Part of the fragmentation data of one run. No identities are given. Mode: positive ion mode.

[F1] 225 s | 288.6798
strong (>30%): 110.0772 116.0768 251.1638 70.0688 223.1674
medium (5-30%): 178.1435 86.1009 111.0799 252.1668 117.0800 95.0655
weak (<5%): 224.1705 83.0646 93.0497 138.0735 161.1176 179.1470 206.1404

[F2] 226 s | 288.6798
strong (>30%): 110.0773 116.0769 251.1641 70.0689 223.1677
medium (5-30%): 178.1439 86.1011 111.0802 252.1671 95.0656
weak (<5%): 117.0802 224.1711 93.0498 83.0649 138.0738 161.1177 179.1472 206.1406

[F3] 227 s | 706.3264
strong (>30%): 428.2372 331.1794
medium (5-30%): 226.1308 251.1347 429.2407 70.0689 234.1213 216.1101 217.0937 323.1897 195.1237 279.1313 332.1825 126.0617 314.1519 341.2015 206.1108
weak (<5%): 198.1343

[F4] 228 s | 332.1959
strong (>30%): 116.0767 70.0689 110.0773 225.1105
medium (5-30%): 156.0855 127.0940 86.1009 155.0901 120.0874 245.1278 208.0832 197.1141 305.6882 166.0703 117.0803 217.1447 167.1000 204.1353

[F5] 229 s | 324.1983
strong (>30%): 244.1425 70.0687 185.1750 86.1010
medium (5-30%): 72.0845 116.0769 213.1716 147.0846 169.1428 130.0570 227.1152 209.1149 197.1393 310.2299 110.0772 84.0493 322.2054 245.1465

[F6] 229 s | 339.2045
strong (>30%): 116.0771 70.0687 110.0773 86.1014 288.6953
medium (5-30%): 72.0848 239.1270 244.1421 143.1258 289.1961 183.1593 120.0871 167.1019 166.0705 211.1529 195.0989 185.1752 117.0806

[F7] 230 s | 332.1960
strong (>30%): 116.0771 70.0690 110.0775 225.1110
medium (5-30%): 86.1011 156.0862 197.1151 120.0873 127.0935 155.0904 245.1334 166.0699 208.0835 204.1344 117.0806 72.0851 305.6888 167.1025

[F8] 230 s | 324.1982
strong (>30%): 244.1431 70.0689 185.1753 86.1011
medium (5-30%): 116.0772 72.0845 213.1719 147.0846 169.1432 130.0572 227.1159 197.1395 310.2307 209.1153 84.0489 110.0773 245.1464 322.2058

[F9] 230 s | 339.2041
strong (>30%): 116.0770 110.0772 70.0689 288.6955
medium (5-30%): 86.1012 72.0845 239.1273 289.1963 183.1591 120.0875 166.0705 244.1434 167.1019 211.1547 156.0858 195.0989 122.0788 185.1750

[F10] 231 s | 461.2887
strong (>30%): 110.0775 251.1647 223.1680
medium (5-30%): 178.1442 70.0691 229.1681 86.1013 183.1599 252.1680 111.0805 433.3173
weak (<5%): 138.0742 224.1715 206.1407 83.0654 120.0879 179.1467 93.0503

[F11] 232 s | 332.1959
strong (>30%): 116.0770 70.0689 225.1110
medium (5-30%): 110.0772 86.1010 197.1140 208.0840 166.0704 167.1021 152.0909 117.0800 204.1356 245.1290 120.0873
weak (<5%): 233.1528 156.0860 207.0995 179.1021

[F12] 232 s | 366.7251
strong (>30%): 86.1011 110.0771 281.6875 70.0690 127.0938 282.1884 116.0772 155.0899
medium (5-30%): 171.1223 169.1429 129.1098 235.1320 72.0845 167.0918 84.0851 244.1793 197.1397 156.0865

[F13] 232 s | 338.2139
strong (>30%): 110.0773 116.0770 288.6953 70.0690 72.0845 86.1011 289.1964
medium (5-30%): 183.1601 239.1275 211.1532 166.0703 235.1325 120.0876 156.0854 195.0995 111.0804 169.1428 222.1011

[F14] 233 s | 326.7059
strong (>30%): 244.1432 70.0690 185.1754 86.1012 72.0848
medium (5-30%): 213.1720 147.0847 169.1434 130.0573 227.1158 245.1462 197.1397 310.2304 84.0491 186.1786
weak (<5%): 214.1749 71.0724 115.0932

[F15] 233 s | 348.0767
strong (>30%): 261.0223 199.0361
medium (5-30%): 212.0081 227.0326 245.9978 262.0248 263.0184 213.0150 214.0238
weak (<5%): 171.0400 110.0780 88.0809 70.0690 86.1015 200.0393 230.9734 116.0774 123.0336

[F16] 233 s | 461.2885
strong (>30%): 110.0775 251.1649 223.1683
medium (5-30%): 70.0690 178.1440 229.1680 86.1013 183.1599 263.1555 111.0802 433.3162 459.2877 252.1675 120.0878 129.1097
weak (<5%): 224.1710 72.0844 157.1061

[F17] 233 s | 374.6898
strong (>30%): 70.0690 244.1796 167.0914 233.1092 120.0875 185.1028 229.1684
medium (5-30%): 147.1211 217.1465 129.1094 245.1622 243.0957 86.1015 104.0587 84.0855 245.1420 215.0966 116.0771

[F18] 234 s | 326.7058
strong (>30%): 244.1434 70.0689 185.1755 86.1013
medium (5-30%): 72.0847 213.1723 147.0848 169.1434 130.0574 227.1160 245.1466 197.1401 310.2307 84.0491 186.1788
weak (<5%): 214.1751 71.0725 115.0933

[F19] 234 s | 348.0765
strong (>30%): 261.0226 199.0364
medium (5-30%): 212.0087 227.0330 245.9984 262.0255 263.0189 213.0146 214.0237 171.0399
weak (<5%): 200.0394 86.1015 70.0689 230.9729 123.0334 88.0809 201.0317 110.0777

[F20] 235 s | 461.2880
strong (>30%): 110.0776 70.0690 251.1648 223.1680 229.1684
medium (5-30%): 178.1447 183.1597 86.1008 459.2886 263.1552 120.0879 129.1097 197.1392 211.1559 72.0848 116.0773 252.1683 138.0742

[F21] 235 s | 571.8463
strong (>30%): 229.1681 244.1435
medium (5-30%): 491.3159 70.0689 230.1715 169.1433 147.0850 136.0835 211.1561 245.1465 440.2769 223.1684 183.1599 235.1583 213.1722 251.1655 197.1402 492.3173

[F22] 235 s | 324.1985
strong (>30%): 244.1434 70.0691 185.1756
medium (5-30%): 86.1013 72.0848 213.1721 147.0850 169.1433 130.0572 227.1163 197.1398 310.2307 116.0773 84.0493 245.1468
weak (<5%): 209.1160 186.1792 110.0774

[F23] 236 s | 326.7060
strong (>30%): 244.1438 70.0691 185.1758 86.1014
medium (5-30%): 72.0848 213.1723 147.0851 169.1435 130.0575 227.1161 245.1470 197.1401 310.2310 84.0492 186.1790
weak (<5%): 214.1760 71.0724 115.0933

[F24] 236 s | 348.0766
strong (>30%): 261.0227 199.0362
medium (5-30%): 212.0087 227.0336 245.9989 262.0242 263.0190 213.0140 70.0692 86.1019 214.0243 110.0779
weak (<5%): 171.0402 184.0126 116.0781 123.0340 200.0403 201.0344

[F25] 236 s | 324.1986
strong (>30%): 244.1438 70.0692 185.1759 86.1015
medium (5-30%): 72.0849 213.1725 147.0853 169.1438 130.0577 227.1159 197.1404 310.2312 116.0775 84.0494 245.1467
weak (<5%): 209.1161 110.0780 186.1793

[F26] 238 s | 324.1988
strong (>30%): 244.1438 70.0691 185.1758 86.1014
medium (5-30%): 72.0848 213.1724 147.0852 169.1435 130.0576 227.1165 197.1403 310.2309 116.0775 245.1470 84.0494
weak (<5%): 209.1160 110.0778 186.1796

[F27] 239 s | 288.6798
strong (>30%): 110.0779 116.0776
medium (5-30%): 70.0693 251.1659 223.1694 178.1448 86.1016 111.0812
weak (<5%): 117.0805 95.0665 83.0653 138.0750 224.1721 252.1700 93.0504 71.0730 179.1472

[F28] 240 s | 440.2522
strong (>30%): 229.1687 70.0692 244.1441 211.1569 183.1604 326.2279 86.1016
medium (5-30%): 147.0853 98.0657 324.2483 230.1717 116.0778 169.1442 245.1470 126.0625 130.0579 327.2319 215.1526

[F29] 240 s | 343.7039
strong (>30%): 70.0692 229.1689
medium (5-30%): 214.1439 169.1189 116.0775 112.0936 86.1015 186.1460 155.0907 197.1150 110.0774 230.1713 278.1732 127.0941 120.0881 183.1601 129.1107 215.1492

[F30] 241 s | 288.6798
strong (>30%): 110.0778 116.0776 70.0693
medium (5-30%): 251.1656 223.1694 178.1448 86.1015 111.0810
weak (<5%): 252.1692 95.0661 117.0807 93.0508 206.1413 83.0649 138.0750

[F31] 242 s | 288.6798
strong (>30%): 110.0779 116.0778 251.1659
medium (5-30%): 70.0693 223.1697 178.1452 86.1018 111.0807
weak (<5%): 117.0809 252.1692 95.0663 93.0503 138.0747 83.0655 224.1721

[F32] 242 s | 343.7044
strong (>30%): 70.0692 229.1685
medium (5-30%): 214.1429 169.1190 86.1017 112.0935 116.0776 110.0782 186.1466 127.0941 197.1154 71.0729 120.0883 155.0912 230.1725 84.0859 183.1609 156.1039

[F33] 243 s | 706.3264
strong (>30%): 428.2412 331.1823 226.1329
medium (5-30%): 251.1368 70.0693 301.1700 429.2438 244.1450 234.1231 195.1252 323.1924 217.0956 216.1117 198.1364 169.1442 126.0627 332.1855 279.1343

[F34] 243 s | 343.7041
strong (>30%): 70.0694 229.1693
medium (5-30%): 214.1438 169.1192 112.0939 86.1021 116.0776 110.0785 186.1467 127.0946 230.1725 155.0919 197.1163 120.0882 183.1609 278.1741 215.1519
weak (<5%): 142.1063

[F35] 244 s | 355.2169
strong (>30%): 70.0694 185.1765 301.1698 86.1018 213.1733 110.0782 72.0850
medium (5-30%): 84.0498 169.1445 284.1425 115.0940 187.0831 226.1321 197.1410 101.0775 310.2331 104.0595 116.0778

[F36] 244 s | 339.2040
strong (>30%): 116.0777 70.0694 110.0781
medium (5-30%): 239.1295 86.1017 167.1035 120.0885 195.0994 211.1378 166.0717 72.0855 222.1014 122.0795 117.0811
weak (<5%): 185.1769 84.0500 138.0752 193.1206

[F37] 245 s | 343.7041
strong (>30%): 70.0695 229.1695
medium (5-30%): 214.1437 112.0941 169.1194 116.0779 86.1018 110.0785 186.1472 127.0942 120.0886 155.0911 197.1164 278.1725 183.1611 230.1729 71.0726 129.1105

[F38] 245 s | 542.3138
strong (>30%): 244.1446 143.1270 86.1019 70.0696 215.1526 428.2783 171.1238 410.2700 228.1492 169.1443
medium (5-30%): 540.3693 183.1608 200.1519 211.1586 147.0867 72.0851 197.1413 245.1457

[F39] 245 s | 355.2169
strong (>30%): 70.0694 185.1767 86.1019 301.1695 110.0781 72.0852
medium (5-30%): 213.1732 84.0501 169.1442 104.0592 116.0777 284.1422 115.0935 226.1335 187.0831 197.1427 101.0773 310.2326

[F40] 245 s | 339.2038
strong (>30%): 116.0780 70.0693 110.0781
medium (5-30%): 239.1292 86.1018 195.0997 166.0714 167.1037 211.1408 120.0884 117.0810 222.1013
weak (<5%): 233.1541 122.0788 72.0848 240.1318 118.0937 261.1512

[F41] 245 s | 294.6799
strong (>30%): 116.0777 122.0788 263.1669 70.0693 95.0661
medium (5-30%): 235.1702 86.1018 264.1699 183.1609 117.0806 123.0819 150.0758
weak (<5%): 110.0786 236.1731 167.1193 133.0479 167.1034 141.1115

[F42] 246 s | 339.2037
strong (>30%): 116.0779 70.0694
medium (5-30%): 110.0780 239.1291 86.1018 167.1032 195.1005 120.0883 166.0716 211.1427 117.0808 222.1022 72.0851
weak (<5%): 221.1169 122.0791 118.0937 233.1549 240.1331

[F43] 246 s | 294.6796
strong (>30%): 122.0790 116.0780 263.1676 70.0694 95.0663 235.1706
medium (5-30%): 86.1020 264.1701 183.1612 123.0811 110.0782 117.0813 150.0759
weak (<5%): 236.1734 133.0475 167.1049 141.1108 71.0728

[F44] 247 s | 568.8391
strong (>30%): 230.1284
medium (5-30%): 70.0695 226.1329 231.1316 468.2764 129.1103 213.1007 339.2245 86.1018 133.0695 485.8027
weak (<5%): 243.1507 229.1703 72.0853 329.2028 228.1851 198.1371 244.1457

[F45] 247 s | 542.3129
strong (>30%): 70.0694 215.1529 244.1449 86.1017 200.1526 211.1581 143.1270 183.1611 540.3715 228.1494 169.1445
medium (5-30%): 428.2799 129.1104 171.1242 245.1457 226.1694 110.0783 72.0854

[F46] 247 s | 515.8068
strong (>30%): 229.1697 70.0696 409.7568 86.1020 169.1445 110.0785 129.1107 410.2582 213.1736 185.1767
medium (5-30%): 72.0852 363.2032 183.1613 203.1161 155.0918 226.1336 197.1413 84.0862

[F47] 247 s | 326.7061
strong (>30%): 244.1450 70.0695 185.1769 86.1020 72.0853
medium (5-30%): 213.1737 147.0861 116.0782 130.0582 169.1445 227.1174 197.1415 245.1480 310.2332 110.0784 84.0497 209.1174 186.1805

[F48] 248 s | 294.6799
strong (>30%): 116.0781 122.0792 263.1675 70.0694 95.0665
medium (5-30%): 235.1710 86.1019 264.1712 183.1610 123.0821 110.0783
weak (<5%): 117.0815 236.1735 150.0762 141.1109 96.0703 71.0727 167.1187

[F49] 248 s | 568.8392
strong (>30%): 230.1285
medium (5-30%): 70.0695 226.1334 468.2766 231.1316 129.1105 339.2251 213.1010 86.1018 133.0694
weak (<5%): 229.1699 228.1858 329.2033 227.1206 72.0853 244.1453 183.1616 198.1380

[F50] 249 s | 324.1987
strong (>30%): 116.0782 70.0696 209.1172 110.0785
medium (5-30%): 86.1020 322.2086 244.1459 192.0897 181.1205 166.0722 185.1774 196.1397 136.0960 72.0853 117.0817 213.1749
weak (<5%): 210.1208 147.0862

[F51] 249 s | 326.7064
strong (>30%): 70.0695 244.1456 86.1020 185.1772 116.0781 72.0855
medium (5-30%): 213.1741 147.0859 169.1450 130.0582 110.0784 209.1171 227.1174 245.1494 197.1427 84.0499 310.2340 210.1201

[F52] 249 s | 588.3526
strong (>30%): 183.1613 263.1676 235.1711 122.0794 70.0696 211.1580
medium (5-30%): 326.2291 116.0783 95.0664 229.1700 473.3192 264.1698 169.1449 86.1021 184.1646 150.0758 236.1747 212.1614

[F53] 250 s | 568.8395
strong (>30%): 230.1288
medium (5-30%): 70.0698 226.1339 468.2774 231.1314 213.1008 339.2257 129.1107 86.1020
weak (<5%): 228.1853 133.0696 72.0854 183.1615 329.2038 211.1584 229.1694 198.1373 243.1514

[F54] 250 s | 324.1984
strong (>30%): 116.0783 70.0697 110.0786 209.1174
medium (5-30%): 86.1023 322.2092 244.1457 192.0897 181.1208 166.0721 185.1772 136.0958 196.1394 117.0815 72.0855
weak (<5%): 233.1564 210.1212 213.1741

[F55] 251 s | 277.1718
strong (>30%): 86.1021 70.0696
medium (5-30%): 229.1700 212.1171 183.1619 167.0924 125.0798 195.0902 120.0885 87.0605 254.1843 211.1570 132.1108 71.0732 184.1205
weak (<5%): 87.1059 98.0672 69.0747

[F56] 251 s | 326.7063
strong (>30%): 70.0697 244.1455 86.1020 116.0783 185.1776 72.0854
medium (5-30%): 213.1741 147.0861 110.0787 130.0586 169.1446 245.1461 227.1178 209.1176 197.1419 310.2327 84.0501 195.0748

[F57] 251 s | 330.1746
strong (>30%): 70.0695 245.1303
medium (5-30%): 72.0854 217.1485 143.1273 120.0886 148.0702 268.1839 171.1243 102.0618 84.0502 86.1021 246.1350 130.0586 84.0861 116.0783 141.1110 227.1175

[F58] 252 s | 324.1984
strong (>30%): 116.0783 70.0696 209.1175 110.0785 86.1021
medium (5-30%): 322.2094 192.0897 244.1458 181.1203 166.0724 185.1772 195.0746 196.1396 136.0960 72.0854 117.0815
weak (<5%): 233.1559 210.1209

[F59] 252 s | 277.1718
strong (>30%): 86.1021 70.0696 212.1171
medium (5-30%): 229.1704 183.1610 167.0935 125.0790 254.1853 184.1208 120.0897 195.0889 87.0609 71.0734 211.1585 87.1053 277.1732 132.1100 136.0853

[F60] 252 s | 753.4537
strong (>30%): 345.2003 226.1340 169.1449
medium (5-30%): 70.0697 244.1461 197.1416 213.1743 310.2340 346.2032 751.4191 198.1380 229.1700 328.1733 327.1892 248.1411 185.1776 541.3349 227.1361

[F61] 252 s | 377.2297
strong (>30%): 70.0696 229.1702 120.0887 86.1022 185.1774 213.1743
medium (5-30%): 72.0855 216.1022 245.1449 217.1482 345.2010 169.1450 278.1742 120.0739 115.0946 226.1340 230.1740 84.0500

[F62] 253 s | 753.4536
strong (>30%): 345.2007 226.1341 169.1450 70.0697 244.1459
medium (5-30%): 197.1422 213.1743 751.4167 229.1704 310.2334 346.2027 198.1382 248.1409 327.1898 328.1741 185.1777 212.1175 227.1194

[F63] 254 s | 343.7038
strong (>30%): 70.0698 229.1704
medium (5-30%): 214.1449 169.1201 112.0946 186.1477 230.1738 197.1171 278.1751 155.0924 127.0954 120.0890 86.1024 217.1491 71.0731 142.1072 156.1057
weak (<5%): 157.1192

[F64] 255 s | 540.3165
strong (>30%): 244.1461 70.0699 215.1540
medium (5-30%): 226.1713 147.0865 200.1531 86.1023 245.1486 434.2715 228.1505 169.1454 183.1621 211.1589 226.1341 185.1786 129.1114 213.1744 197.1416

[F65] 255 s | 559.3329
strong (>30%): 360.2166 263.1573
medium (5-30%): 361.2201 244.1462 70.0698 264.1606
weak (<5%): 171.1610 126.0636 362.2228 195.1263 242.1668 199.1580 86.1023 147.0863

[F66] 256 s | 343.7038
strong (>30%): 70.0699 229.1707 214.1451
medium (5-30%): 169.1204 112.0947 186.1481 230.1740 197.1173 155.0925 127.0955 278.1752 120.0892 217.1492 71.0731 157.1195
weak (<5%): 142.1073 311.2053 156.1054

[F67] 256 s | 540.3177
strong (>30%): 244.1464 70.0698
medium (5-30%): 215.1544 147.0871 226.1711 245.1491 200.1530 86.1024 169.1454 434.2724 129.1114 228.1504 227.1194 185.1777 175.1023 203.0992 183.1616 226.1346

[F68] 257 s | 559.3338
strong (>30%): 360.2172 263.1576
medium (5-30%): 361.2204 70.0699 244.1466 264.1610
weak (<5%): 171.1615 126.0639 195.1267 199.1584 242.1670 362.2230 86.1025 147.0869

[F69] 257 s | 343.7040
strong (>30%): 70.0699 229.1708 214.1452
medium (5-30%): 169.1204 112.0947 186.1482 230.1740 197.1176 155.0925 278.1754 127.0956 120.0892 217.1492 142.1073 71.0733 157.1196
weak (<5%): 156.1054 311.2050

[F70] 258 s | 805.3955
strong (>30%): 527.3198 430.2598 226.1344
medium (5-30%): 251.1391 528.3234 323.1940 279.1362 428.2449 70.0698 410.2332 315.1889 101.0781 313.1730 195.1265 431.2639 333.2008 126.0637 331.1843

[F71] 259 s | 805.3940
strong (>30%): 527.3199 430.2605 226.1348
medium (5-30%): 528.3231 251.1389 323.1945 279.1358 428.2442 70.0698 410.2322 315.1880 431.2630 195.1268 313.1733 101.0779 126.0638 333.2002
weak (<5%): 413.2325

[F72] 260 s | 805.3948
strong (>30%): 527.3198 430.2602 226.1344
medium (5-30%): 251.1390 528.3233 323.1943 279.1360 70.0698 428.2447 410.2327 195.1264 313.1732 315.1892 101.0780 431.2635 333.2005 126.0639
weak (<5%): 198.1374

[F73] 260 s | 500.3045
strong (>30%): 394.2539 70.0699 169.1454 110.0788 86.1024 498.3642 229.1705 213.1749 185.1781 394.7559 215.1540
medium (5-30%): 72.0857 197.1428 155.0924 363.2034 226.1348 127.0952 272.1795

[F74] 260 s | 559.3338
strong (>30%): 360.2169 263.1575
medium (5-30%): 361.2202 70.0699 264.1610
weak (<5%): 171.1612 126.0638 72.0855 244.1463 362.2235 98.0668 296.2175 199.1583 195.1268

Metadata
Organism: Burkholderia
MS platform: impact
Genotype: wild type
Extract: solid-phase extraction
Strain: Burkholderia cenocepacia J2315
Medium: LB
Data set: Burkholderia trimethoprim LB
